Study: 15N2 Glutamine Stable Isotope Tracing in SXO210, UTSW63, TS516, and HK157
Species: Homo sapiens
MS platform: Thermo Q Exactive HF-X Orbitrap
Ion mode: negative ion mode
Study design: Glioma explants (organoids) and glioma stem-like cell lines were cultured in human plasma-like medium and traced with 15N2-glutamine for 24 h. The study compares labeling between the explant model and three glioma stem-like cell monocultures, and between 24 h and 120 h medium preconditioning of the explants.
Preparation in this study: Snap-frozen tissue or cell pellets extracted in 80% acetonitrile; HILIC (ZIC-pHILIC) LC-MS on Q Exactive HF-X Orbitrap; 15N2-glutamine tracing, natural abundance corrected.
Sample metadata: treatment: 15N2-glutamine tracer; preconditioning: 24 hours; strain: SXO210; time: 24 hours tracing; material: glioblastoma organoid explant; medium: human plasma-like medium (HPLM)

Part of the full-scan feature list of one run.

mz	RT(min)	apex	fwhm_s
163.840	7.98	1.8e5	5
268.901	7.98	1.8e5	14
238.108	7.98	1.7e5	14
181.966	7.98	1.7e5	7
300.491	7.98	1.6e5	15
212.936	7.98	1.6e5	7
214.914	7.98	1.2e5	8
191.056	7.98	1.1e5	63
116.072	7.98	1.0e5	25
129.039	7.98	1.0e5	15
127.002	7.98	1.0e5	13
77.839	7.98	1.0e5	5
77.884	7.98	9.7e4	14
196.904	7.98	7.7e4	10
225.285	8.00	5.0e5	30
171.831	8.00	4.3e5	5
268.801	8.00	2.6e5	7
335.902	8.00	2.5e5	16
254.882	8.00	2.3e5	5
252.884	8.00	2.2e5	6
135.971	8.00	1.8e5	26
300.488	8.00	1.2e5	8
136.862	8.00	1.2e5	14
441.871	8.00	1.2e5	6
290.906	8.00	1.0e5	26
113.061	8.00	8.4e4	15
198.077	8.00	8.0e4	11
77.895	8.00	7.6e4	11
165.010	8.02	3.1e5	3
171.832	8.02	2.5e5	9
282.778	8.02	2.4e5	5
136.991	8.02	2.4e5	18
140.072	8.02	2.1e5	10
85.029	8.02	1.6e5	32
72.009	8.02	1.1e5	47
215.056	8.02	9.7e4	13
121.054	8.04	4.2e5	9
156.005	8.04	3.1e5	14
201.077	8.04	1.5e5	10
156.066	8.04	1.1e5	62
123.009	8.04	9.6e4	7
114.936	8.06	3.8e5	24
156.998	8.06	3.5e5	32
165.036	8.06	3.1e5	21
222.978	8.06	2.4e5	11
99.009	8.06	2.2e5	14
159.030	8.06	1.6e5	85
155.038	8.06	1.5e5	14
94.030	8.06	1.4e5	6
77.040	8.08	4.3e5	10
300.883	8.08	3.1e5	8
341.109	8.08	1.9e5	10
112.051	8.08	1.3e5	55
302.881	8.09	2.0e5	7
112.040	8.09	1.1e5	40
74.962	8.09	1.1e5	13
185.118	8.09	1.1e5	8
76.970	8.11	4.5e5	13
298.886	8.11	2.3e5	8
119.011	8.11	1.6e5	17
163.004	8.11	1.2e5	23
240.969	8.11	8.0e4	39
338.895	8.11	7.5e4	8
121.004	8.13	6.6e5	14
338.984	8.13	3.1e5	34
121.026	8.13	2.7e5	18
316.879	8.13	1.3e5	6
189.005	8.13	1.2e5	7
177.040	8.13	7.3e4	30
77.838	8.13	4.9e4	14
113.036	8.15	1.0e5	10
108.021	8.15	8.8e4	17
97.029	8.15	8.1e4	8
156.994	8.15	7.3e4	8
394.857	8.15	6.3e4	8
174.955	8.17	3.9e5	32
76.970	8.17	3.5e5	5
254.961	8.17	2.6e5	37
239.059	8.17	1.5e5	52
285.989	8.17	1.1e5	16
99.020	8.17	1.1e5	48
213.049	8.17	9.6e4	9
80.917	8.17	7.6e4	7
134.047	8.17	7.3e4	16
131.983	8.17	6.2e4	5
247.990	8.19	1.8e5	5
235.953	8.19	1.3e5	14
234.976	8.19	1.1e5	35
326.187	8.19	7.1e4	18
123.904	8.19	5.4e4	14
77.040	8.21	4.4e5	15
165.007	8.21	4.3e5	16
165.031	8.21	3.9e5	17
113.024	8.21	3.6e5	110
416.962	8.21	2.5e5	26
156.028	8.21	2.5e5	11
96.009	8.21	1.8e5	49
74.036	8.21	1.4e5	8
114.980	8.21	1.3e5	13
158.989	8.21	1.2e5	40
156.944	8.21	1.1e5	11
127.040	8.21	8.5e4	61
80.012	8.21	7.3e4	18
281.248	8.21	5.7e4	6
119.059	8.23	1.5e5	40
90.971	8.23	1.5e5	32
171.139	8.23	8.2e4	32
119.037	8.25	3.2e5	16
418.901	8.25	1.5e5	17
126.031	8.25	1.2e5	43
137.035	8.25	1.1e5	16
136.051	8.25	9.5e4	14
139.975	8.25	7.6e4	41
238.108	8.25	5.7e4	10
121.005	8.27	5.9e5	13
95.980	8.27	2.2e5	26
95.976	8.27	1.5e5	6
299.026	8.27	1.0e5	23
166.027	8.27	9.2e4	10
121.021	8.27	9.0e4	38
260.918	8.27	7.7e4	14
456.857	8.27	7.2e4	26
124.004	8.27	7.1e4	13
139.007	8.27	6.7e4	18
173.957	8.29	5.6e5	40
214.048	8.29	1.3e5	9
233.978	8.29	1.2e5	21
197.958	8.29	8.4e4	15
120.022	8.29	5.9e4	9
166.054	8.30	6.6e5	81
278.000	8.30	2.1e5	9
241.217	8.30	1.0e5	37
196.983	8.30	9.5e4	21
154.950	8.30	8.2e4	29
120.035	8.32	1.9e5	182
186.038	8.32	1.7e5	10
144.975	8.32	1.6e5	54
166.026	8.32	1.1e5	8
227.201	8.32	1.1e5	65
161.994	8.32	8.9e4	7
247.022	8.32	7.3e4	14
275.935	8.32	5.0e4	8
270.101	8.34	6.3e5	154
165.031	8.34	4.9e5	10
83.025	8.34	4.4e5	10
346.055	8.34	1.5e5	7
231.060	8.34	1.1e5	6
125.024	8.34	9.3e4	23
165.579	8.34	6.7e4	25
119.059	8.36	1.4e5	7
242.080	8.36	1.2e5	8
164.148	8.36	7.4e4	10
282.207	8.36	6.7e4	15
166.062	8.38	2.3e5	21
164.035	8.38	8.0e4	22
309.170	8.38	6.7e4	23
76.970	8.40	3.4e5	29
174.088	8.40	1.8e5	7
160.949	8.40	1.0e5	30
187.061	8.40	9.9e4	9
298.886	8.40	9.9e4	16
168.043	8.40	9.6e4	8
440.883	8.40	8.6e4	27
164.463	8.40	7.7e4	8
78.919	8.40	5.9e4	8
147.030	8.42	1.8e5	18
131.082	8.42	1.3e5	6
223.028	8.42	1.3e5	59
155.947	8.42	1.1e5	28
119.032	8.42	1.0e5	23
112.004	8.42	9.1e4	34
118.969	8.42	8.6e4	5
128.037	8.42	6.8e4	17
306.076	8.44	2.6e5	14
327.181	8.44	7.2e4	16
204.913	8.44	6.8e4	14
174.962	8.44	6.3e4	8
139.938	8.44	4.9e4	9
87.009	8.46	3.6e5	7
212.075	8.46	1.9e5	21
302.947	8.46	7.3e4	16
92.025	8.46	6.3e4	14
94.963	8.46	5.0e4	15
83.025	8.48	5.1e5	5
109.041	8.48	4.1e5	6
102.056	8.48	1.8e5	9
163.061	8.48	1.8e5	33
137.996	8.48	1.7e5	45
220.944	8.48	1.6e5	36
132.057	8.48	1.5e5	15
91.030	8.48	1.3e5	12
134.036	8.48	1.3e5	9
300.883	8.48	1.1e5	15
168.027	8.48	1.1e5	8
123.056	8.48	1.0e5	20
82.030	8.48	8.7e4	6
113.061	8.48	7.4e4	8
124.004	8.48	6.8e4	16
87.047	8.48	6.5e4	18
280.903	8.48	5.9e4	9
139.051	8.48	5.7e4	9
338.895	8.48	5.5e4	23
157.061	8.48	4.8e4	15
119.059	8.50	1.3e5	13
118.041	8.50	1.2e5	12
145.052	8.50	1.1e5	9
522.886	8.50	5.3e4	12
77.040	8.52	3.6e5	7
121.026	8.52	2.8e5	13
114.056	8.52	1.1e5	33
96.977	8.52	1.0e5	12
165.027	8.54	4.7e5	29
132.982	8.54	2.2e5	112
89.026	8.54	1.2e5	15
108.021	8.54	5.8e4	10
139.007	8.54	4.9e4	13
160.061	8.55	3.2e5	9
147.946	8.55	1.8e5	28
281.248	8.55	1.1e5	13
121.022	8.55	1.1e5	8
202.072	8.55	1.0e5	10
136.051	8.55	9.7e4	7
314.927	8.55	8.6e4	20
328.984	8.55	5.0e4	14
310.902	8.57	2.6e5	12
124.007	8.57	2.3e5	14
169.098	8.57	8.8e4	100
137.003	8.57	8.8e4	23
123.020	8.57	8.6e4	25
197.958	8.57	8.2e4	29
286.916	8.57	6.6e4	13
269.248	8.57	6.4e4	10
236.918	8.57	6.1e4	18
118.969	8.57	6.0e4	9
275.935	8.57	5.0e4	9
370.868	8.59	2.0e5	14
292.946	8.59	1.4e5	14
170.997	8.59	8.6e4	17
237.124	8.59	8.2e4	12
149.944	8.59	8.1e4	31
96.977	8.61	1.1e5	17
271.105	8.61	9.2e4	52
132.030	8.65	6.2e5	8
113.061	8.65	6.3e4	12
294.888	8.65	5.8e4	7
262.976	8.65	5.0e4	15
80.012	8.67	1.0e5	17
140.986	8.67	9.5e4	18
196.065	8.67	8.7e4	12
97.029	8.67	6.6e4	24
297.243	8.67	6.5e4	6
291.083	8.69	2.1e5	9
231.018	8.69	1.4e5	8
173.045	8.69	9.4e4	18
351.012	8.71	4.2e5	13
142.996	8.71	1.7e5	54
237.049	8.71	1.5e5	6
433.015	8.71	1.1e5	10
344.006	8.71	8.1e4	8
150.002	8.71	7.5e4	33
134.047	8.71	6.7e4	20
157.062	8.73	5.1e4	12
158.970	8.75	2.1e5	99
340.924	8.75	2.1e5	75
84.009	8.75	1.1e5	27
185.118	8.75	9.5e4	29
108.021	8.75	7.9e4	24
214.833	8.75	7.7e4	7
333.023	8.75	7.1e4	9
77.826	8.75	3.8e4	8
366.986	8.77	1.9e5	12
126.019	8.77	1.4e5	8
153.030	8.77	1.2e5	17
356.898	8.77	1.2e5	40
269.212	8.77	8.2e4	36
127.003	8.77	5.5e4	13
139.003	8.77	5.2e4	15
73.029	8.79	5.3e5	191
187.001	8.79	4.9e5	22
165.005	8.79	4.7e5	7
145.050	8.79	4.6e5	9
154.014	8.79	9.6e4	62
154.966	8.79	7.7e4	84
237.124	8.79	6.1e4	7
284.978	8.80	2.4e5	25
127.001	8.80	1.0e5	32
233.154	8.80	8.2e4	25
94.038	8.80	7.1e4	13
164.728	8.80	6.1e4	29
250.947	8.80	5.7e4	10
242.985	8.82	9.9e4	48
156.993	8.82	7.5e4	33
275.935	8.84	5.6e4	7
77.040	8.86	5.7e5	17
165.002	8.86	5.4e5	7
353.028	8.86	4.9e5	13
165.036	8.86	4.7e5	10
165.010	8.86	3.7e5	23
165.035	8.86	3.2e5	29
165.008	8.86	3.1e5	10
269.004	8.86	2.7e5	29
174.992	8.86	2.7e5	120
100.985	8.86	2.3e5	128
313.052	8.86	2.2e5	14
121.037	8.86	1.9e5	15
202.975	8.86	1.1e5	13
164.148	8.86	8.7e4	24
91.030	8.86	8.6e4	17
165.897	8.86	8.1e4	54
134.036	8.86	7.2e4	15
118.041	8.86	7.1e4	35
324.970	8.86	5.7e4	7
155.071	8.86	5.1e4	10
76.032	8.86	4.9e4	17
119.037	8.88	2.8e5	16
233.924	8.88	9.8e4	20
164.035	8.88	7.4e4	7
344.958	8.88	7.2e4	35
158.127	8.88	5.9e4	91
225.286	8.90	2.0e5	5
115.004	8.90	1.3e5	10
196.983	8.90	8.0e4	66
155.037	8.90	6.9e4	42
302.947	8.90	6.6e4	12
225.062	8.90	6.3e4	12
141.055	8.90	6.2e4	10
119.025	8.90	4.7e4	7
239.077	8.92	4.1e5	9
140.012	8.92	1.2e5	14
215.033	8.92	1.1e5	8
71.014	8.92	1.0e5	9
140.035	8.92	1.0e5	18
300.489	8.92	8.8e4	52
236.918	8.92	7.4e4	23
179.056	8.94	6.7e5	9
134.047	8.94	9.3e4	24
204.913	8.94	8.5e4	23
101.026	8.94	8.5e4	14
309.171	8.94	7.8e4	15
418.901	8.94	7.7e4	13
341.999	8.94	6.4e4	17
121.005	8.96	5.3e5	20
247.022	8.96	1.4e5	31
171.006	8.96	1.2e5	12
171.066	8.96	9.8e4	36
140.986	8.96	8.6e4	54
77.881	8.96	6.2e4	32
83.025	8.98	3.7e5	8
225.284	8.98	2.6e5	9
94.995	8.98	1.3e5	13
145.087	8.98	4.4e4	8
233.154	9.00	9.3e4	20
141.019	9.00	8.8e4	32
132.057	9.00	7.8e4	13
121.054	9.02	5.2e5	12
315.041	9.02	1.3e5	9
196.065	9.02	6.8e4	22
376.975	9.02	5.0e4	9
124.004	9.04	9.2e4	24
281.248	9.04	7.0e4	29
112.015	9.04	6.5e4	28
110.036	9.04	5.4e4	20
141.030	9.04	4.1e4	8
87.009	9.05	5.3e5	42
100.004	9.05	1.4e5	27
119.011	9.05	1.2e5	23
165.580	9.05	6.4e4	18
242.961	9.05	4.9e4	8
101.080	9.05	4.7e4	99
174.040	9.07	2.7e5	13
121.039	9.07	1.3e5	34
351.997	9.07	8.1e4	14
164.461	9.07	7.7e4	61
374.979	9.07	7.7e4	13
138.987	9.07	7.5e4	13
212.835	9.07	7.3e4	50
150.002	9.07	7.3e4	18
113.061	9.07	5.0e4	13
165.032	9.09	3.6e5	8
161.045	9.09	3.4e5	84
165.983	9.09	1.4e5	28
96.977	9.09	9.2e4	20
185.082	9.09	7.4e4	44
356.992	9.11	2.7e5	10
185.118	9.11	9.4e4	32
166.016	9.11	8.7e4	10
123.904	9.11	8.6e4	22
156.030	9.11	7.7e4	19
352.997	9.13	6.5e5	12
131.071	9.13	9.2e4	13
124.004	9.13	7.3e4	12
164.998	9.13	6.9e4	23
136.040	9.13	6.3e4	16
92.025	9.13	5.7e4	21
199.134	9.13	5.2e4	16
197.958	9.13	4.8e4	36
166.025	9.15	1.3e5	8
451.986	9.15	8.8e4	10
225.007	9.15	7.7e4	13
425.949	9.15	7.7e4	10
